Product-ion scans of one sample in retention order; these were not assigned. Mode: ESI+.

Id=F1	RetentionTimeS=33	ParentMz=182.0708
(119.0483, 156)
(123.0434, 242)
(136.0752, 999)
(137.0779, 68)
(147.0435, 94)
(165.0542, 685)

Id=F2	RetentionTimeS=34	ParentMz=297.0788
(102.0360, 110)
(106.9974, 622)
(114.0572, 42)
(116.0712, 44)
(131.0158, 175)
(148.0420, 514)
(149.0444, 43)
(150.0582, 107)
(165.0595, 46)
(180.0141, 999)
(181.0141, 69)
(182.0130, 49)
(280.0652, 53)

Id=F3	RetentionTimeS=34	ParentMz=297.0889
(102.0360, 134)
(103.0348, 36)
(106.9973, 590)
(108.0018, 46)
(108.9913, 31)
(131.0168, 125)
(146.9912, 33)
(148.0411, 382)
(150.0546, 95)
(180.0139, 999)
(181.0190, 90)
(182.0156, 81)
(297.0927, 965)

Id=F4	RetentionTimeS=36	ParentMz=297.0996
(102.0362, 95)
(106.9973, 828)
(107.9990, 50)
(115.0196, 40)
(116.0694, 30)
(131.0155, 135)
(132.0217, 33)
(148.0423, 691)
(150.0384, 57)
(150.0557, 173)
(165.0626, 44)
(180.0148, 999)
(181.0185, 168)
(182.0120, 207)

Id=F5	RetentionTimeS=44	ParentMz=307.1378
(165.0631, 999)
(166.0671, 168)
(171.1346, 31)
(174.0393, 45)
(305.1553, 148)

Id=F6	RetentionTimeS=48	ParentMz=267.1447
(118.0848, 91)
(122.0674, 134)
(124.0373, 101)
(124.0843, 75)
(137.0441, 264)
(139.0997, 98)
(145.0474, 209)
(152.0562, 75)
(162.0084, 104)
(177.1097, 104)
(196.0953, 75)
(204.1142, 75)
(208.9895, 62)
(210.1091, 52)
(213.9107, 95)
(239.1475, 69)
(267.1442, 999)

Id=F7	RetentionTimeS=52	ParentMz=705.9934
(189.0057, 92)
(265.0798, 77)
(272.9239, 47)
(290.9920, 65)
(341.0965, 83)
(374.8166, 53)
(446.7688, 50)
(448.0784, 56)
(450.0654, 65)
(458.8916, 71)
(500.0017, 86)
(509.1150, 53)
(518.9971, 68)
(521.9929, 47)
(522.5011, 62)
(526.8695, 56)
(562.0012, 71)
(564.0536, 83)
(577.0510, 92)
(592.4747, 77)
(599.9512, 53)
(601.9471, 74)
(602.0145, 71)
(603.0168, 50)
(622.0143, 103)
(644.0119, 999)
(645.0176, 331)
(646.3214, 53)
(657.8726, 65)

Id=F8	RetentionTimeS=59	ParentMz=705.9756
(84.9560, 54)
(89.1175, 92)
(148.9862, 42)
(227.9574, 54)
(230.9294, 49)
(234.9243, 47)
(254.9274, 49)
(274.9414, 67)
(290.9838, 62)
(341.0592, 57)
(354.2012, 47)
(393.8339, 52)
(455.9961, 54)
(468.8021, 47)
(474.0002, 52)
(497.9958, 59)
(521.8729, 45)
(555.1822, 69)
(562.0103, 57)
(580.9900, 42)
(582.0247, 129)
(589.0430, 52)
(601.9909, 124)
(602.0359, 104)
(603.0197, 69)
(617.9611, 49)
(621.0495, 42)
(644.0131, 999)
(644.3237, 59)
(645.0132, 180)
(645.0769, 67)
(645.2934, 42)
(661.9906, 82)
(685.9721, 47)

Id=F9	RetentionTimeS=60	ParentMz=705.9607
(83.0183, 50)
(87.0915, 86)
(89.1084, 47)
(115.0334, 47)
(190.0338, 97)
(191.9560, 77)
(206.9669, 66)
(227.9622, 58)
(249.9986, 64)
(254.9283, 75)
(264.9512, 50)
(275.9328, 58)
(298.8813, 61)
(339.3993, 91)
(341.2551, 102)
(353.2121, 66)
(398.7754, 64)
(400.7753, 91)
(408.0000, 66)
(427.4787, 64)
(435.9554, 55)
(455.1299, 53)
(467.9596, 50)
(477.9789, 55)
(510.7649, 53)
(529.8976, 66)
(538.0042, 53)
(538.3321, 122)
(582.0023, 66)
(602.0213, 158)
(602.0664, 53)
(603.0218, 69)
(625.8365, 86)
(644.0141, 999)
(645.0068, 111)
(686.0048, 75)

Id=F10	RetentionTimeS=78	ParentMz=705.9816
(84.0828, 73)
(268.9278, 78)
(317.9813, 89)
(338.7224, 109)
(349.4226, 78)
(350.0307, 73)
(373.9649, 70)
(374.1510, 56)
(418.8837, 73)
(426.7120, 45)
(436.9857, 61)
(444.1612, 53)
(448.9836, 95)
(453.9975, 45)
(520.0117, 70)
(581.5881, 89)
(582.7025, 67)
(602.0013, 145)
(622.0866, 117)
(643.9338, 67)
(644.0055, 999)
(647.0512, 56)
(657.9636, 59)
(660.7361, 70)
(680.7272, 67)
(685.9879, 47)
(688.4309, 56)
(705.9791, 410)

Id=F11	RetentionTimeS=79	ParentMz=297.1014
(81.0431, 37)
(91.0514, 48)
(122.0713, 584)
(123.0470, 41)
(123.0584, 66)
(123.0790, 64)
(131.0356, 75)
(131.0637, 66)
(135.0685, 75)
(136.0745, 48)
(136.1092, 44)
(140.0784, 44)
(162.0526, 52)
(165.0522, 46)
(177.0174, 52)
(183.9033, 33)
(189.1232, 52)
(192.0547, 52)
(198.9268, 56)
(229.1107, 79)
(232.0618, 58)
(236.0460, 70)
(239.0994, 39)
(240.1431, 56)
(247.1224, 48)
(251.1009, 193)
(252.0815, 46)
(253.8777, 77)
(265.1288, 81)
(266.9955, 41)
(297.1009, 999)

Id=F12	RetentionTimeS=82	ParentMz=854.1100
(233.0870, 88)
(373.9605, 60)
(378.7080, 85)
(428.1100, 78)
(435.4594, 85)
(469.1248, 63)
(475.9788, 60)
(534.0457, 69)
(539.9932, 63)
(561.8313, 50)
(605.4528, 81)
(610.0516, 56)
(643.9193, 60)
(644.0123, 999)
(645.0179, 138)
(645.5283, 56)
(646.0204, 60)
(694.7502, 91)
(743.0140, 97)
(744.6195, 56)
(746.6324, 81)
(792.9796, 56)
(851.0024, 106)

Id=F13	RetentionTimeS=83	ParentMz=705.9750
(84.9110, 65)
(186.9861, 85)
(291.0775, 65)
(327.9024, 75)
(331.9543, 91)
(336.8228, 85)
(356.0662, 91)
(359.8056, 82)
(364.0119, 91)
(373.9679, 65)
(388.9131, 69)
(395.2257, 59)
(437.0041, 65)
(449.1263, 65)
(480.1656, 52)
(488.8907, 59)
(514.0972, 72)
(517.9927, 88)
(523.9667, 69)
(535.0684, 65)
(545.0819, 72)
(554.6122, 101)
(562.0367, 52)
(582.0087, 91)
(599.7614, 69)
(602.0228, 304)
(603.0281, 199)
(644.0153, 999)
(644.8380, 55)
(649.1749, 52)
(658.7715, 59)
(670.9392, 72)
(677.9952, 55)
(705.9794, 290)

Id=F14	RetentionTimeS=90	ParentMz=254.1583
(85.0977, 67)
(87.0549, 54)
(113.0584, 47)
(123.1023, 71)
(125.0662, 58)
(126.0744, 54)
(136.0731, 88)
(165.0416, 75)
(167.1160, 77)
(192.0943, 47)
(194.1273, 52)
(195.1121, 999)
(196.1229, 90)
(203.9358, 50)
(229.1039, 39)
(235.0969, 58)
(235.2016, 71)
(235.8925, 47)
(254.1615, 699)

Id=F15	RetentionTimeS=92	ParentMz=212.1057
(98.0608, 421)
(109.0268, 508)
(114.0546, 456)
(149.0561, 508)
(162.0023, 842)
(165.0621, 351)
(212.1091, 999)

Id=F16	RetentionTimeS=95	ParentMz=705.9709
(82.9454, 82)
(168.0005, 95)
(189.0862, 102)
(194.8887, 62)
(222.9244, 76)
(285.9507, 59)
(290.9845, 53)
(334.9494, 122)
(362.8575, 79)
(405.9193, 108)
(413.9755, 79)
(417.3014, 79)
(455.9940, 112)
(468.1900, 62)
(477.2307, 102)
(498.9991, 99)
(502.9269, 82)
(537.9816, 92)
(546.6485, 72)
(564.9963, 125)
(582.0100, 66)
(602.0291, 335)
(603.0114, 66)
(617.0547, 72)
(622.0320, 115)
(644.0101, 999)
(644.0797, 79)
(645.0137, 273)
(646.0082, 66)
(654.8727, 118)
(685.9852, 118)

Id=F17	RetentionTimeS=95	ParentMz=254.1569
(87.0373, 55)
(97.0994, 40)
(112.0853, 48)
(118.9221, 48)
(133.0837, 46)
(137.0932, 43)
(154.0642, 57)
(167.1184, 148)
(168.0105, 55)
(185.1080, 57)
(194.1300, 34)
(195.1143, 626)
(196.1143, 34)
(235.9515, 31)
(237.1540, 33)
(243.9312, 58)
(254.1605, 999)

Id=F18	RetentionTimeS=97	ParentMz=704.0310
(86.0931, 92)
(125.9915, 92)
(144.0035, 98)
(217.9940, 98)
(287.9549, 60)
(352.9749, 54)
(360.8641, 89)
(372.0108, 51)
(376.4103, 79)
(382.8746, 79)
(383.0743, 57)
(395.0256, 70)
(402.4803, 66)
(405.9139, 54)
(416.9736, 73)
(437.0035, 66)
(451.8884, 95)
(457.1357, 51)
(482.8427, 82)
(483.8087, 57)
(491.9255, 114)
(504.5088, 95)
(562.0955, 89)
(601.9155, 101)
(601.9600, 73)
(602.0207, 104)
(603.0245, 66)
(604.0428, 89)
(643.8364, 79)
(643.9281, 73)
(644.0090, 999)
(645.0145, 120)
(685.8901, 51)
(685.9896, 107)
(687.9656, 51)
(701.9838, 89)

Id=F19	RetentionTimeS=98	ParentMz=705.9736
(354.9364, 82)
(357.8276, 58)
(363.0948, 85)
(365.0633, 119)
(393.9763, 65)
(398.9945, 71)
(435.0878, 58)
(435.9756, 58)
(449.1141, 54)
(479.1062, 54)
(495.3706, 54)
(495.9572, 88)
(512.5263, 82)
(514.1318, 58)
(518.0013, 78)
(519.1159, 150)
(520.9769, 61)
(533.0917, 65)
(538.0092, 68)
(540.0120, 68)
(555.9919, 61)
(572.9552, 102)
(581.3353, 58)
(582.0076, 61)
(602.0143, 116)
(618.9658, 92)
(620.3464, 54)
(621.9886, 65)
(628.8988, 88)
(635.9739, 78)
(644.0084, 999)
(645.0069, 251)
(647.2085, 58)
(704.2100, 65)
(705.9782, 486)

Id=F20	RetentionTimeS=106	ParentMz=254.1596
(125.0717, 107)
(167.1157, 192)
(194.1294, 36)
(195.1125, 999)
(196.1133, 45)
(238.1383, 31)
(254.1623, 902)

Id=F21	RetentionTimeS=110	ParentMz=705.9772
(83.0206, 139)
(84.0765, 73)
(165.9374, 76)
(317.0390, 79)
(332.9774, 82)
(333.0820, 73)
(347.0021, 76)
(401.8295, 59)
(402.8535, 92)
(403.9415, 112)
(453.0095, 63)
(461.2388, 73)
(467.1753, 73)
(478.9700, 73)
(480.1765, 82)
(484.8286, 73)
(511.0153, 76)
(511.8600, 63)
(538.0048, 86)
(554.2905, 79)
(566.6141, 122)
(571.2339, 63)
(582.0179, 63)
(583.0062, 79)
(601.9310, 96)
(602.0139, 142)
(622.0451, 112)
(629.0800, 82)
(643.9517, 69)
(644.0104, 999)
(645.0178, 198)
(667.0761, 63)
(678.9439, 82)
(685.9827, 112)
(699.9171, 63)
(705.9773, 956)

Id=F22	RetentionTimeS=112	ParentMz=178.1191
(91.0516, 132)
(97.9879, 84)
(119.0492, 257)
(136.1220, 48)
(146.1617, 86)
(149.0106, 48)
(150.0146, 61)
(178.1218, 999)

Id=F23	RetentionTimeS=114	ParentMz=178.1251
(84.0814, 27)
(91.0559, 36)
(116.0689, 24)
(119.0479, 138)
(128.9465, 43)
(131.0009, 118)
(132.0003, 53)
(135.9424, 33)
(178.1221, 999)

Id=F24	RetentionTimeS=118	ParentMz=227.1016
(84.0406, 101)
(116.0660, 508)
(119.9505, 79)
(125.0767, 76)
(135.9926, 60)
(136.9281, 90)
(145.9372, 98)
(153.1069, 87)
(156.9694, 68)
(177.0219, 55)
(181.0931, 453)
(181.9459, 57)
(182.0935, 79)
(184.9685, 115)
(198.9973, 112)
(199.9750, 71)
(204.9655, 112)
(205.9960, 76)
(209.0919, 557)
(211.0166, 87)
(227.1033, 999)

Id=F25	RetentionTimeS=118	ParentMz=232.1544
(85.0275, 429)
(119.0015, 86)
(137.0609, 115)
(168.9815, 89)
(173.0788, 297)
(174.0791, 89)
(222.0433, 69)
(232.1558, 999)

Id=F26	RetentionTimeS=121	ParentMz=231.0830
(84.0458, 20)
(85.0268, 105)
(86.0306, 16)
(126.0909, 13)
(128.0271, 9)
(144.1040, 22)
(145.0314, 11)
(167.0889, 9)
(170.9998, 16)
(173.0578, 9)
(173.0855, 29)
(188.0244, 10)
(190.0409, 14)
(195.1519, 17)
(197.0334, 10)
(213.1874, 11)
(231.0823, 999)

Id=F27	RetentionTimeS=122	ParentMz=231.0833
(85.0279, 134)
(144.1040, 11)
(155.1380, 12)
(173.0731, 14)
(174.0794, 17)
(176.0115, 18)
(182.0439, 17)
(207.9734, 17)
(213.9239, 21)
(221.0342, 13)
(224.0359, 14)
(231.0843, 999)

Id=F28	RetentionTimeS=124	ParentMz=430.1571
(110.0721, 22)
(122.0697, 67)
(123.0777, 84)
(124.0853, 42)
(130.0765, 20)
(143.1225, 34)
(144.0506, 22)
(150.0361, 27)
(154.0441, 42)
(156.0566, 25)
(160.0848, 22)
(167.0888, 71)
(185.0905, 18)
(203.1051, 22)
(217.1041, 21)
(222.1439, 20)
(226.9831, 24)
(231.0873, 18)
(232.9492, 25)
(236.0870, 25)
(243.0186, 27)
(253.1110, 70)
(264.0758, 17)
(271.1270, 22)
(281.1035, 64)
(283.0303, 19)
(314.0847, 138)
(315.0946, 103)
(329.1255, 22)
(354.0483, 18)
(369.1358, 33)
(371.1401, 17)
(387.1760, 26)
(393.1712, 52)
(399.1128, 17)
(430.1566, 999)

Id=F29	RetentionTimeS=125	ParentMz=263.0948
(81.0672, 36)
(84.0853, 57)
(115.0225, 30)
(122.0707, 55)
(147.0767, 54)
(159.0433, 32)
(160.0843, 43)
(189.0249, 41)
(191.0357, 48)
(199.0949, 66)
(209.1275, 52)
(222.0749, 80)
(227.9937, 34)
(232.0795, 43)
(239.0167, 52)
(261.1093, 41)
(261.1328, 77)
(263.0971, 999)

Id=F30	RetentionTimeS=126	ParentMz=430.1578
(115.0198, 24)
(122.0704, 192)
(122.1171, 29)
(123.0754, 94)
(139.0961, 36)
(161.0924, 26)
(190.1213, 22)
(195.0612, 26)
(197.1108, 28)
(202.8686, 23)
(203.1075, 25)
(222.0177, 21)
(224.0913, 22)
(225.0772, 25)
(236.0830, 35)
(240.0526, 28)
(241.1199, 23)
(243.0255, 23)
(247.0049, 24)
(251.0939, 33)
(253.1107, 69)
(265.9455, 30)
(272.1207, 28)
(281.1065, 148)
(282.1072, 24)
(283.1107, 39)
(285.1242, 38)
(286.1010, 22)
(287.1007, 43)
(311.9166, 21)
(314.0869, 55)
(315.1005, 146)
(318.0869, 21)
(414.2076, 22)
(426.7126, 24)
(430.1587, 999)

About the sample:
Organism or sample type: Homo sapiens
Instrument: maXis
Study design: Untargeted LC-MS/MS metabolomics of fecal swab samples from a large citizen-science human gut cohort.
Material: feces
Clinical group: unhealthy (not otherwise specified)
Extract: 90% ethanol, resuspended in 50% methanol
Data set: AmericanGut3K dataset
